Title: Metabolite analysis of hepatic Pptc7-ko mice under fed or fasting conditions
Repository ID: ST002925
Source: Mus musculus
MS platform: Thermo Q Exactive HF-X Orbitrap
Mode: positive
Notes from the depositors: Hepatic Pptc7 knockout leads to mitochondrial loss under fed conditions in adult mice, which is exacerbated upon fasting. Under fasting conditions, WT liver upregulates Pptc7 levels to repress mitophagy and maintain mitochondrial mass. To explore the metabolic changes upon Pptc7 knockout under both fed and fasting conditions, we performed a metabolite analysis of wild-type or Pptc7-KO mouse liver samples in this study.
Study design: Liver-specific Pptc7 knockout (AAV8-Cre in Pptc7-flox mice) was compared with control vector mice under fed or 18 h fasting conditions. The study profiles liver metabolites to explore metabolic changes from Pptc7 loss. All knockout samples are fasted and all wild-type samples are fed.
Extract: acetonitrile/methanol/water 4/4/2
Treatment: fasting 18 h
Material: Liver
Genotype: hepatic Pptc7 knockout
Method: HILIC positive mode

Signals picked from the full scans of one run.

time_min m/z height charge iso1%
7.50 263.0314 5.1e5 - -
7.50 358.2950 4.8e5 1 27
7.50 426.9872 4.6e5 - -
7.50 339.0174 4.5e5 - -
7.50 384.3106 3.7e5 - -
7.50 859.5278 3.4e5 1 75
7.50 404.9931 3.0e5 - -
7.50 398.9644 3.0e5 - -
7.50 387.2504 3.0e5 - -
7.50 357.9877 3.0e5 - -
7.50 504.3262 2.9e5 - -
7.50 627.5337 2.8e5 - -
7.50 282.9489 2.6e5 - -
7.50 387.3296 2.6e5 - -
7.50 157.9744 2.5e5 - -
7.50 140.9857 2.4e5 - -
7.51 247.0038 1.2e6 1 16
7.51 304.0079 8.1e5 - -
7.51 280.9540 6.9e5 - -
7.51 810.5277 5.4e5 1 38
7.51 420.9701 4.3e5 - -
7.51 323.0397 4.2e5 - -
7.51 278.9553 3.8e5 - -
7.51 297.9258 3.4e5 - -
7.51 437.1934 3.4e5 1 33
7.51 338.9673 3.3e5 - -
7.51 302.1960 3.3e5 - -
7.51 183.0615 2.9e5 - -
7.51 453.1672 2.9e5 1 36
7.52 262.9814 3.1e6 - -
7.52 140.0018 2.2e6 - -
7.52 344.9843 1.7e6 1 11
7.52 808.5126 1.5e6 - -
7.52 685.4356 1.5e6 - -
7.52 363.9547 8.4e5 - -
7.52 784.5157 7.3e5 1 52
7.52 701.4095 6.8e5 1 41
7.52 329.0068 6.0e5 1 18
7.52 379.9936 4.6e5 - -
7.52 438.2976 2.7e5 - -
